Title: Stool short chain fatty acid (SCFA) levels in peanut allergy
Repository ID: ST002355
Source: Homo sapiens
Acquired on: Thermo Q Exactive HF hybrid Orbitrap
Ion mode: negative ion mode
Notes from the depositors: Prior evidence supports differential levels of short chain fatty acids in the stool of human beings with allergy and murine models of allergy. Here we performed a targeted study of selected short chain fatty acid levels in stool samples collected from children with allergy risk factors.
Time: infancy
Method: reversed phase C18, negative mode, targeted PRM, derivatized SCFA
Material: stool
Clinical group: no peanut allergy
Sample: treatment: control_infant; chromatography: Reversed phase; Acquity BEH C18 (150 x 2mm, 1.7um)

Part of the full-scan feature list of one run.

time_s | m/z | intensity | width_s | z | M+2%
476 | 252.9038 | 1.4e4 | 60 | - | -
476 | 242.0340 | 1.1e4 | 4 | - | -
476 | 184.0246 | 8.7e3 | 4 | - | -
476 | 206.0069 | 6.2e3 | 4 | - | -
476 | 175.9928 | 5.9e3 | 3 | - | -
476 | 214.9485 | 5.0e3 | 35 | - | -
476 | 410.8787 | 4.7e3 | 3 | - | -
476 | 252.0128 | 4.7e3 | 2 | - | -
477 | 277.0470 | 1.9e4 | 2 | - | -
477 | 173.9958 | 1.6e4 | 3 | - | -
477 | 339.9124 | 9.3e3 | 7 | - | -
477 | 398.8873 | 7.7e3 | 56 | - | -
477 | 199.9394 | 5.4e3 | 11 | - | -
477 | 303.9325 | 5.1e3 | 4 | - | -
477 | 384.8631 | 4.9e3 | 7 | - | -
477 | 322.0686 | 8.4e3 | 3 | - | -
477 | 420.8604 | 6.3e3 | 16 | - | -
477 | 165.9300 | 5.4e3 | 1 | - | -
477 | 374.9073 | 2.6e4 | 136 | - | -
477 | 182.9211 | 1.8e4 | 6 | - | -
477 | 355.8559 | 7.0e3 | 60 | - | -
477 | 276.9225 | 5.6e3 | 13 | - | -
477 | 239.9352 | 5.4e3 | 4 | - | -
477 | 259.9196 | 5.1e3 | 5 | - | -
477 | 220.0727 | 1.8e4 | 3 | - | -
478 | 301.9348 | 8.5e3 | 44 | - | -
478 | 188.8872 | 5.6e3 | 3 | - | -
478 | 280.9385 | 5.5e3 | 4 | - | -
478 | 162.9819 | 4.9e3 | 4 | - | -
478 | 246.8867 | 1.2e4 | 36 | - | -
478 | 261.8513 | 8.9e3 | 39 | - | -
478 | 178.9936 | 4.8e3 | 4 | - | -
478 | 421.8431 | 4.7e3 | 3 | - | -
478 | 173.9257 | 2.4e4 | 38 | - | -
478 | 174.9968 | 2.2e4 | 4 | - | -
478 | 235.9908 | 1.4e4 | 4 | - | -
478 | 163.8968 | 1.1e4 | 20 | - | -
478 | 243.0111 | 6.3e3 | 5 | - | -
478 | 183.9127 | 5.5e3 | 5 | - | -
479 | 253.0696 | 2.6e4 | 3 | - | -
479 | 294.9856 | 1.2e4 | 5 | - | -
479 | 181.0160 | 1.1e4 | 6 | - | -
479 | 376.9045 | 9.7e3 | 15 | - | -
479 | 317.8928 | 5.4e3 | 5 | - | -
479 | 165.8938 | 5.2e3 | 12 | - | -
479 | 392.8471 | 4.9e3 | 7 | - | -
479 | 181.9170 | 1.1e4 | 28 | - | -
479 | 153.0550 | 6.0e3 | 3 | - | -
479 | 231.9556 | 5.8e3 | 3 | - | -
480 | 321.0574 | 6.8e3 | 3 | - | -
480 | 232.9869 | 4.7e3 | 4 | - | -
480 | 289.8906 | 4.6e3 | 3 | - | -
480 | 323.0793 | 2.4e4 | 2 | - | -
480 | 444.1284 | 8.8e3 | 2 | - | -
480 | 207.9759 | 5.4e3 | 10 | - | -
480 | 276.9226 | 4.7e3 | 2 | - | -
480 | 174.9977 | 1.6e4 | 3 | - | -
480 | 442.8948 | 1.5e4 | 70 | - | -
480 | 488.8296 | 1.3e4 | 66 | - | -
480 | 166.0138 | 5.0e3 | 6 | - | -
480 | 342.8255 | 5.0e3 | 2 | - | -
482 | 159.1020 | 1.2e4 | 12 | - | -
482 | 204.9368 | 7.5e3 | 8 | - | -
482 | 165.0187 | 7.0e3 | 2 | - | -
483 | 343.0436 | 2.1e4 | 5 | - | -
484 | 361.9986 | 2.3e4 | 3 | - | -
484 | 187.9414 | 1.7e4 | 6 | - | -
485 | 159.9787 | 2.0e4 | 2 | - | -
485 | 174.9142 | 2.7e4 | 8 | - | -
485 | 209.9354 | 2.2e4 | 2 | - | -
485 | 361.8729 | 1.8e4 | 5 | - | -
485 | 314.9244 | 1.5e4 | 2 | - | -
486 | 215.8685 | 2.3e4 | 4 | - | -
486 | 264.0784 | 2.0e4 | 1 | - | -
486 | 182.9882 | 1.9e4 | 5 | - | -
486 | 411.8945 | 1.6e4 | 2 | - | -
486 | 246.8868 | 1.5e4 | 1 | - | -
486 | 308.9168 | 1.9e4 | 3 | - | -
486 | 436.8780 | 1.8e4 | 2 | - | -
486 | 154.9898 | 1.6e4 | 4 | - | -
486 | 170.9848 | 1.6e4 | 4 | - | -
486 | 248.9002 | 1.4e4 | 2 | - | -
486 | 429.8605 | 1.1e4 | 3 | - | -
486 | 462.8797 | 1.3e4 | 1 | - | -
486 | 199.8991 | 1.2e4 | 1 | - | -
486 | 301.9186 | 1.7e4 | 4 | - | -
486 | 388.8745 | 1.3e4 | 4 | - | -
486 | 214.8920 | 9.3e3 | 2 | - | -
486 | 182.8962 | 8.5e3 | 3 | - | -
487 | 174.9962 | 2.7e4 | 7 | - | -
487 | 271.9214 | 2.2e4 | 5 | - | -
487 | 253.9554 | 2.2e4 | 5 | - | -
487 | 166.9260 | 1.5e4 | 2 | - | -
487 | 250.1450 | 1.1e4 | 3 | - | -
487 | 320.9042 | 9.8e3 | 3 | - | -
487 | 326.1882 | 7.9e3 | 2 | - | -
487 | 228.9025 | 7.1e3 | 2 | - | -
487 | 198.9225 | 4.8e3 | 2 | - | -
487 | 235.9907 | 1.4e4 | 2 | - | -
487 | 265.8902 | 1.1e4 | 3 | - | -
487 | 163.8967 | 1.1e4 | 2 | - | -
487 | 369.8616 | 9.8e3 | 3 | - | -
487 | 282.9540 | 6.6e3 | 1 | - | -
487 | 365.8901 | 6.6e3 | 2 | - | -
487 | 420.8420 | 1.9e4 | 5 | - | -
487 | 293.8852 | 1.6e4 | 3 | - | -
487 | 182.9212 | 1.2e4 | 2 | - | -
487 | 181.0158 | 1.2e4 | 3 | - | -
487 | 288.9369 | 9.4e3 | 2 | - | -
487 | 339.8851 | 9.0e3 | 1 | - | -
487 | 210.9833 | 9.0e3 | 2 | - | -
487 | 182.8997 | 8.3e3 | 2 | - | -
487 | 247.9238 | 1.8e4 | 4 | - | -
487 | 217.8657 | 1.4e4 | 3 | - | -
487 | 488.8296 | 1.3e4 | 4 | - | -
487 | 171.0657 | 1.2e4 | 3 | - | -
487 | 369.9063 | 1.1e4 | 3 | - | -
487 | 261.8514 | 8.2e3 | 2 | - | -
487 | 273.9239 | 7.9e3 | 1 | - | -
487 | 356.9414 | 7.4e3 | 2 | - | -
487 | 197.9229 | 6.9e3 | 1 | - | -
487 | 174.0015 | 6.5e3 | 1 | - | -
487 | 243.0110 | 6.4e3 | 2 | - | -
487 | 156.8945 | 6.2e3 | 2 | - | -
487 | 193.9320 | 5.2e3 | 2 | - | -
488 | 297.9014 | 2.4e4 | 69 | - | -
488 | 265.1094 | 2.3e4 | 3 | - | -
488 | 228.1255 | 1.9e4 | 2 | - | -
488 | 288.6201 | 1.7e4 | 3 | - | -
488 | 185.0815 | 1.1e4 | 4 | - | -
488 | 257.9194 | 1.0e4 | 3 | - | -
488 | 320.8915 | 6.8e3 | 2 | - | -
488 | 265.8513 | 6.5e3 | 1 | - | -
488 | 162.9818 | 5.9e3 | 2 | - | -
488 | 222.9842 | 5.3e3 | 2 | - | -
488 | 266.9241 | 1.6e4 | 4 | - | -
488 | 370.8871 | 1.4e4 | 4 | - | -
488 | 200.9978 | 1.2e4 | 2 | - | -
488 | 292.1287 | 1.2e4 | 2 | - | -
488 | 292.9093 | 1.1e4 | 2 | - | -
488 | 292.9872 | 1.0e4 | 3 | - | -
488 | 229.9372 | 9.8e3 | 2 | - | -
488 | 204.9666 | 9.4e3 | 2 | - | -
488 | 194.9883 | 7.8e3 | 2 | - | -
488 | 239.1288 | 6.3e3 | 1 | - | -
488 | 362.8760 | 1.9e4 | 4 | - | -
488 | 414.8907 | 1.3e4 | 3 | - | -
488 | 354.9581 | 7.1e3 | 2 | - | -
489 | 188.9327 | 2.0e4 | 4 | - | -
489 | 337.8897 | 1.3e4 | 3 | - | -
489 | 330.8997 | 1.2e4 | 3 | - | -
489 | 312.9357 | 1.1e4 | 3 | - | -
489 | 187.9341 | 6.6e3 | 3 | - | -
489 | 275.8801 | 2.7e4 | 68 | - | -
489 | 180.9295 | 1.4e4 | 5 | - | -
489 | 318.9527 | 1.0e4 | 2 | - | -
489 | 373.9056 | 8.7e3 | 3 | - | -
489 | 298.9439 | 2.0e4 | 17 | - | -
489 | 286.9702 | 1.7e4 | 4 | - | -
489 | 160.9754 | 1.5e4 | 4 | - | -
489 | 495.8470 | 9.7e3 | 4 | - | -
489 | 181.9316 | 2.2e4 | 1 | - | -
489 | 250.9648 | 1.7e4 | 4 | - | -
490 | 368.0349 | 2.6e4 | 4 | - | -
490 | 427.9891 | 2.3e4 | 5 | - | -
490 | 329.1553 | 1.6e4 | 5 | - | -
490 | 489.2061 | 1.5e4 | 2 | - | -
490 | 289.1004 | 2.7e4 | 5 | - | -
490 | 359.8718 | 2.3e4 | 68 | - | -
490 | 420.9077 | 2.2e4 | 8 | - | -
490 | 332.0274 | 2.0e4 | 4 | - | -
490 | 260.0779 | 2.5e4 | 5 | - | -
490 | 263.1576 | 1.9e4 | 3 | - | -
490 | 225.5722 | 1.9e4 | 3 | - | -
491 | 323.0848 | 1.7e4 | 4 | - | -
491 | 283.9138 | 1.7e4 | 54 | - | -
491 | 420.0130 | 2.5e4 | 2 | - | -
491 | 351.9698 | 2.2e4 | 7 | - | -
491 | 265.1484 | 1.9e4 | 6 | - | -
492 | 325.9937 | 2.5e4 | 4 | - | -
492 | 304.1435 | 2.2e4 | 4 | - | -
492 | 263.0059 | 2.0e4 | 4 | - | -
492 | 379.9225 | 1.9e4 | 5 | - | -
492 | 282.9368 | 2.3e4 | 7 | - | -
492 | 294.9539 | 1.6e4 | 63 | - | -
492 | 260.0625 | 2.7e4 | 1 | - | -
492 | 178.8149 | 2.4e4 | 8 | - | -
492 | 291.8842 | 2.3e4 | 49 | - | -
492 | 285.0846 | 2.2e4 | 4 | - | -
492 | 159.9787 | 1.7e4 | 10 | - | -
492 | 257.9194 | 1.4e4 | 1 | - | -
492 | 288.6201 | 1.3e4 | 7 | - | -
493 | 305.0897 | 2.4e4 | 2 | - | -
493 | 248.9002 | 2.1e4 | 16 | - | -
493 | 327.9746 | 1.5e4 | 3 | - | -
493 | 174.9966 | 2.3e4 | 10 | - | -
493 | 307.8911 | 1.5e4 | 61 | - | -
493 | 294.8856 | 1.3e4 | 3 | - | -
493 | 199.9361 | 1.3e4 | 26 | - | -
493 | 369.9063 | 1.3e4 | 56 | - | -
